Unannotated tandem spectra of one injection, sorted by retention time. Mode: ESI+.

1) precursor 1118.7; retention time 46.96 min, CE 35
very strong: 1091.7
strong: 876.4; 1089.1; 485.1; 833.8; 962.5; 909.9; 1062.6; 1075.7; 625.5
medium: 879.4; 799.3; 894.6; 810.5

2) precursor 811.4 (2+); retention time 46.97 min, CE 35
very strong: 736.6
strong: 680.1
medium: 737.5; 1164.5; 788.2; 1165.6; 666.5; 722.4; 681.0; 723.0; 1065.5; 1221.5; 727.7; 665.8

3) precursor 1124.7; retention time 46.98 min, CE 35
very strong: 1065.7; 1066.6
strong: 1106.7
medium: 1105.7; 994.6; 995.7

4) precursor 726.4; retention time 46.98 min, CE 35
very strong: 613.4
strong: 627.5; 707.5; 596.5; 628.4
medium: 708.4; 614.4; 631.4; 609.3; 595.5; 636.5; 524.3; 655.6; 372.2

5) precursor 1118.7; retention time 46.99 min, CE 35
very strong: 1091.4
strong: 833.4; 1013.4; 963.0; 828.5; 1007.3; 708.5; 983.7; 735.4
medium: 1092.0; 689.4; 765.3; 1025.7; 896.5

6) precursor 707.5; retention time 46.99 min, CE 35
very strong: 595.5
medium: 609.5
weak: 613.6; 577.5; 594.9

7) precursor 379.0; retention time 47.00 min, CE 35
very strong: 311.0
strong: 310.0

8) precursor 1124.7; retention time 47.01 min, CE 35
very strong: 1066.7; 1065.8
strong: 1106.6
medium: 1105.7; 995.6; 994.6
weak: 1096.7

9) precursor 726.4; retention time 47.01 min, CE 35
very strong: 627.4; 613.4; 614.5
strong: 708.2; 628.3; 707.4; 609.6
medium: 491.5; 695.8; 274.1; 645.6; 631.4; 694.6; 487.1

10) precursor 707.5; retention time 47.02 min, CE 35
very strong: 595.4
medium: 609.5; 613.4; 539.5

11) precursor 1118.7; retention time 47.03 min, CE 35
very strong: 1091.6
strong: 1022.9; 962.5; 1008.8
medium: 654.4; 1091.0; 763.6; 948.8; 909.1; 1075.6; 1023.7; 877.6; 1074.6; 493.4

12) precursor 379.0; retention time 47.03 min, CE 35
very strong: 311.0
strong: 310.1

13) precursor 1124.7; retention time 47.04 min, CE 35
very strong: 1066.6; 1065.6
strong: 1106.6
medium: 1105.7; 995.6; 994.6

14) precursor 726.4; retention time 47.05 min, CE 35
very strong: 613.2
strong: 614.2; 628.6; 707.6; 631.7; 708.4; 627.4; 596.5
medium: 612.3; 609.8; 579.5; 609.2; 292.3; 439.8

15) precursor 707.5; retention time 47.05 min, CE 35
very strong: 595.4
medium: 609.4; 613.4; 521.5

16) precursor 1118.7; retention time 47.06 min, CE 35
very strong: 1091.7; 1008.7
strong: 962.4; 706.4; 1060.6; 1075.9
medium: 877.6; 1101.8; 630.8; 409.4; 504.4; 782.7; 896.1; 1090.8

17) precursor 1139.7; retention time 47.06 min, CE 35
very strong: 1081.6
strong: 1121.6

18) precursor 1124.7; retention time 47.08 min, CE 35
very strong: 1065.7; 1066.6
medium: 1106.7; 1105.7; 994.6; 995.7

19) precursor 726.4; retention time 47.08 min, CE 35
very strong: 627.4; 613.6; 707.6
strong: 628.5; 708.4; 595.8; 596.4; 614.5; 631.4
medium: 609.4; 568.5; 624.5; 698.7; 597.5

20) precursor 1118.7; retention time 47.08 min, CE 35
very strong: 1091.1; 974.5
strong: 991.4; 1006.3; 741.6; 877.5; 783.5; 654.5; 1008.6; 1074.7; 945.7; 1049.2; 753.7; 356.9

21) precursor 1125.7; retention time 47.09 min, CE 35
very strong: 1066.6; 1067.6
medium: 1106.7; 1107.7; 995.6; 1096.6
weak: 996.7

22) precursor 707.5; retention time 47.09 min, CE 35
very strong: 595.5
medium: 689.4; 609.5

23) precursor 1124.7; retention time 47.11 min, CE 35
very strong: 1066.6; 1065.7
medium: 1106.6; 1105.7; 995.7; 994.6

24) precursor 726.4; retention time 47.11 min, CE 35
very strong: 627.4; 613.7
strong: 596.5; 613.0
medium: 707.4; 708.3; 651.5; 628.3; 666.2; 415.2; 631.5; 333.3; 685.0; 601.7

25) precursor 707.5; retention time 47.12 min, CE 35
very strong: 595.5
medium: 609.4
weak: 613.5

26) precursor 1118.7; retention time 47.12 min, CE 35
very strong: 1091.8; 1086.6
strong: 835.6; 829.6; 523.0; 631.9; 509.2; 797.5; 862.9; 948.9; 878.5; 964.5; 768.4
medium: 722.7

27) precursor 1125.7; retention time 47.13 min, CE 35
very strong: 1067.6; 1066.6
strong: 1107.7
medium: 1106.7; 996.6; 995.6

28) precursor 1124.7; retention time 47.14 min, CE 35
very strong: 1066.7; 1065.6
strong: 1106.6
medium: 1105.7; 995.6; 994.5

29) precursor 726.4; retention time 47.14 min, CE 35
very strong: 613.3
strong: 708.4; 596.4; 627.4; 707.5
medium: 628.5; 614.6; 631.6; 553.4; 711.9; 626.5; 611.6; 641.6; 544.2

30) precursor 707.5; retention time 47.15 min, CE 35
very strong: 595.5
medium: 609.4; 613.6
weak: 577.5

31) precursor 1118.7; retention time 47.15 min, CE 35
very strong: 1091.4; 1008.6
strong: 1035.8; 1073.6; 763.6; 1075.6; 1089.8; 941.9; 655.0; 534.5
medium: 1088.6; 821.0; 720.7; 543.5

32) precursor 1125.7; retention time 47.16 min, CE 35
very strong: 1067.6; 1066.7
strong: 1107.6
medium: 1106.6; 1066.0; 995.6; 996.6
weak: 1097.7

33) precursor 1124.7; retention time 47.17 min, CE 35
very strong: 1066.6; 1065.6
medium: 1106.6; 1105.7; 995.6; 994.5
weak: 1096.7; 1038.6

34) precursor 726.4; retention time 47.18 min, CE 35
very strong: 613.4; 708.4
strong: 627.5; 707.3
medium: 614.4; 596.5; 316.1; 709.3; 628.5; 329.3; 631.7; 641.4; 667.4; 622.4

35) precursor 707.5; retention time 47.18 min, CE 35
very strong: 595.5
medium: 613.4; 609.4

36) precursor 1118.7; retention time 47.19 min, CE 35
very strong: 1091.5; 962.6
strong: 877.6; 1092.1; 819.3; 491.0; 977.4; 829.7; 978.4; 1075.8; 988.4; 1075.0
medium: 572.2; 736.2

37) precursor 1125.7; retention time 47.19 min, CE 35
very strong: 1067.7; 1066.8
strong: 1107.7
medium: 1066.1; 1106.6; 996.7; 995.6
weak: 1039.6; 1097.7

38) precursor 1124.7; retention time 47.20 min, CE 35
very strong: 1066.7; 1065.7
medium: 1106.6; 1105.7; 995.7
weak: 994.6

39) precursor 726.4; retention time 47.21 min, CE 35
very strong: 613.4
strong: 627.5; 596.5; 708.3
medium: 707.5; 631.6; 641.6; 609.6; 614.3; 628.5; 429.6; 586.5; 470.4; 372.2

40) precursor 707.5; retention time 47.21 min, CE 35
very strong: 595.5
medium: 689.5; 609.6
weak: 559.5; 613.6

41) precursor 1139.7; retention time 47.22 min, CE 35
very strong: 1081.6
strong: 1121.6

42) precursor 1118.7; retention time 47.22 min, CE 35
very strong: 1008.3; 1075.7; 1091.1; 782.4; 544.7; 518.4; 676.5
strong: 848.6; 990.1; 877.5; 1033.5; 796.2; 988.5; 928.4

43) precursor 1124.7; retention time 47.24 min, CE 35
very strong: 1066.6
strong: 1065.6
medium: 1106.7; 1105.8; 995.6

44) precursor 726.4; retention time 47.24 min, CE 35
very strong: 613.6; 627.4; 708.4
strong: 614.5; 641.4; 707.4
medium: 596.5; 631.5; 628.5; 601.2; 655.4; 524.0; 329.8; 240.4

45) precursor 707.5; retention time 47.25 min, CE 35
very strong: 595.4
medium: 609.4
weak: 613.5

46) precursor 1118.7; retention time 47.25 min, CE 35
very strong: 962.8; 1090.7; 1091.8; 1075.8
strong: 1008.8; 588.5; 765.2; 736.5; 894.6; 981.1; 747.6; 1013.4
medium: 990.7; 1089.4

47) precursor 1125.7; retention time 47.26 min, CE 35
very strong: 1066.8; 1067.7
strong: 1107.7
medium: 1106.6; 1066.0; 995.6; 996.6
weak: 1038.8; 1097.6

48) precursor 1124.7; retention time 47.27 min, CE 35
very strong: 1066.7; 1065.8
strong: 1106.7
medium: 1105.7; 995.6
weak: 1096.7; 994.6

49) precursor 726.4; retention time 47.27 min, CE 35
very strong: 613.4; 707.4; 596.5; 708.2; 627.4
strong: 641.4; 631.4
medium: 315.6; 444.1; 689.4; 693.5; 628.5; 595.6; 614.4

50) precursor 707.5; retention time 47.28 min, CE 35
very strong: 595.6
medium: 609.4; 577.6
weak: 613.5

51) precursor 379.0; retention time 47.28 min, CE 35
very strong: 310.9
strong: 309.9

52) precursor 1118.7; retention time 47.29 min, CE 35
very strong: 1091.5
strong: 1092.3; 924.5; 601.6; 832.5
medium: 1030.7; 750.6; 798.8; 1075.8; 877.4; 910.3; 833.8; 994.5; 890.6

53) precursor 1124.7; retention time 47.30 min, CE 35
very strong: 1065.6; 1066.6
strong: 1106.6
medium: 1105.7; 994.5; 995.6
weak: 1096.7

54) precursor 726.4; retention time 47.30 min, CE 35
very strong: 613.4; 707.8
strong: 627.3
medium: 640.9; 628.4; 585.5; 641.6; 698.2; 631.6; 706.8; 375.3; 243.3; 708.6; 709.4

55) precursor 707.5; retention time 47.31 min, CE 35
very strong: 595.5
medium: 613.6; 609.6; 689.5
weak: 577.6; 539.6

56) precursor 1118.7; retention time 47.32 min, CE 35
very strong: 1008.6; 1072.7
strong: 877.4; 1091.6; 1075.6; 1021.8; 948.7; 910.5; 779.2; 962.6; 936.5
medium: 689.6; 1004.4; 1007.5

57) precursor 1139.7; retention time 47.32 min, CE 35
very strong: 1081.6
strong: 1121.6
weak: 1010.5

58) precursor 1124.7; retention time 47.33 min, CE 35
very strong: 1066.6
strong: 1065.6; 1106.6
medium: 1105.6; 995.7
weak: 994.6

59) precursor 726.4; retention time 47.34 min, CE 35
very strong: 613.4
strong: 708.4; 627.7; 707.2; 627.0
medium: 596.6; 515.3; 609.4; 631.9; 367.4; 371.3; 459.4; 314.4; 229.3

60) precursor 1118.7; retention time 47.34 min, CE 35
very strong: 1091.8; 1074.7
strong: 1075.8; 1091.2
medium: 877.7; 646.5; 768.8; 963.1; 913.4; 490.9; 864.6; 909.4; 1008.8; 1089.4

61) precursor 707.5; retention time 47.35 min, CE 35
very strong: 595.6
medium: 609.4; 577.5; 539.6; 613.6; 591.6
weak: 689.6; 595.0

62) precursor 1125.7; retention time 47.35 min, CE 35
very strong: 1067.6
strong: 1066.7
medium: 1107.7; 1106.8; 996.6
weak: 995.6; 1097.8

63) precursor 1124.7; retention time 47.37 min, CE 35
very strong: 1066.6; 1065.6
medium: 1106.6; 1105.6; 995.6
weak: 994.6

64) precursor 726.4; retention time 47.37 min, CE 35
very strong: 613.5; 627.7; 463.3; 707.6
strong: 595.6; 609.3; 708.5; 375.1; 641.6; 669.2; 628.7; 524.5; 574.7; 623.5

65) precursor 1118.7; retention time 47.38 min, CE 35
very strong: 1091.8; 1008.5
strong: 948.6; 1034.8; 1075.9; 1090.6
medium: 1089.4; 910.6; 654.6; 588.4; 686.1; 621.6; 877.4; 494.9

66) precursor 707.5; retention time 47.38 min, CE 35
very strong: 595.4
medium: 609.4
weak: 613.6

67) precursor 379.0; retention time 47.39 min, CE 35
very strong: 310.9
strong: 310.0

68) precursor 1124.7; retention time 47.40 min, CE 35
very strong: 1066.6; 1065.7
medium: 1106.7; 1105.7; 995.7
weak: 994.6; 1096.7; 1038.6

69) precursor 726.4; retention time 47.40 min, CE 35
very strong: 613.5
strong: 708.1; 627.4; 707.3
medium: 628.6; 641.5; 596.5; 614.4; 631.7; 463.4; 609.4; 626.4; 708.8; 621.6

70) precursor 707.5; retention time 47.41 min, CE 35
very strong: 595.4
medium: 613.5
weak: 689.4

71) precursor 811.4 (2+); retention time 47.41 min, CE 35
very strong: 737.0; 736.3
strong: 680.5; 679.8; 788.2
medium: 1164.6; 722.7; 1165.6; 666.5; 793.6; 1065.5; 1222.6; 1066.5; 801.8

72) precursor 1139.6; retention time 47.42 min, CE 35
very strong: 1081.6
strong: 1121.6
weak: 1010.5

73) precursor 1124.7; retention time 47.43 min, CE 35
very strong: 1066.6; 1065.6
strong: 1106.6
medium: 1105.6; 995.7; 994.6
weak: 1096.7

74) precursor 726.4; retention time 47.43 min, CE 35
very strong: 627.4; 613.5; 628.6
strong: 596.3; 469.3; 708.6; 707.3; 371.3
medium: 614.6; 601.4; 437.3; 435.1; 585.5; 709.8

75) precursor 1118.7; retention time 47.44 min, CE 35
very strong: 1091.8; 1091.0
strong: 1033.3; 799.6; 948.4; 985.4; 1090.2; 1022.6; 1031.7; 895.5; 693.0; 1004.4; 877.3
medium: 489.4

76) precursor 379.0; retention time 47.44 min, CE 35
very strong: 311.0
strong: 310.0

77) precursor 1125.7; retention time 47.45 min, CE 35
very strong: 1067.6; 1066.6
strong: 1107.7
medium: 1106.6; 1065.8; 995.6; 996.7
weak: 1096.6

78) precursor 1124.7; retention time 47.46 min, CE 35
very strong: 1066.7; 1065.7
medium: 1106.7; 1105.7; 995.7; 994.6

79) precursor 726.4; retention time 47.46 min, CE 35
very strong: 707.7; 613.6; 627.4
strong: 614.4; 612.8; 641.3
medium: 708.6; 286.2; 596.4; 682.3; 315.0; 333.5; 628.4; 609.3

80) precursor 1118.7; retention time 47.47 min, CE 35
very strong: 1091.6; 1089.8
medium: 910.3; 962.6; 1075.7; 654.5; 863.6; 1090.9; 1060.6; 496.5; 828.7; 908.4; 1075.0; 1083.1

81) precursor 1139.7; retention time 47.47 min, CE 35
very strong: 1081.5
strong: 1121.6

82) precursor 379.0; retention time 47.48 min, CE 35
very strong: 310.9
strong: 310.0

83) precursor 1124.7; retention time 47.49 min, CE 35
very strong: 1066.7
strong: 1065.8; 1106.7
medium: 1105.7; 995.6
weak: 994.6

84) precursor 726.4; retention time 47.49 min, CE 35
very strong: 613.4; 627.5
strong: 707.6; 614.7; 596.5
medium: 628.5; 611.6; 632.0; 532.6; 609.0; 703.2; 463.5; 689.3; 612.5

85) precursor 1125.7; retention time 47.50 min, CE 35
very strong: 1067.6; 1066.7
medium: 1107.6; 1106.6; 1066.0; 996.7; 995.8

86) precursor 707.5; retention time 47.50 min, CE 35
very strong: 595.4
medium: 521.2; 613.6; 609.5

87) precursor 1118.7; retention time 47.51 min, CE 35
very strong: 1091.8; 1090.6
strong: 1075.7; 971.5; 763.3
medium: 1008.5; 991.4; 962.5; 781.6; 1023.8; 1007.8; 851.6; 575.6; 509.7

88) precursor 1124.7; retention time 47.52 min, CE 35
very strong: 1066.6; 1065.7
strong: 1106.7
medium: 1105.6; 995.6; 994.5

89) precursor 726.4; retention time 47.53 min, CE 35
very strong: 627.4; 613.5
strong: 708.5; 596.3; 707.5; 614.7
medium: 553.5; 709.6; 631.4; 628.4; 609.2; 689.9; 605.2; 329.2

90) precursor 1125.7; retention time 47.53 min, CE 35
very strong: 1066.7; 1067.7
medium: 1107.7; 1106.6; 1066.0; 995.7; 996.7

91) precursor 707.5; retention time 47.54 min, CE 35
very strong: 595.5
medium: 613.5; 609.4

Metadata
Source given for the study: Brassica oleracea var. capitata
Mass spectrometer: LTQ-FT (Thermo Fisher Scientific)
Sample: cultivar: YR Seisyun; tissue: leaf; treatment: 6t compost; organism: Brassica oleracea var. capitata
Title: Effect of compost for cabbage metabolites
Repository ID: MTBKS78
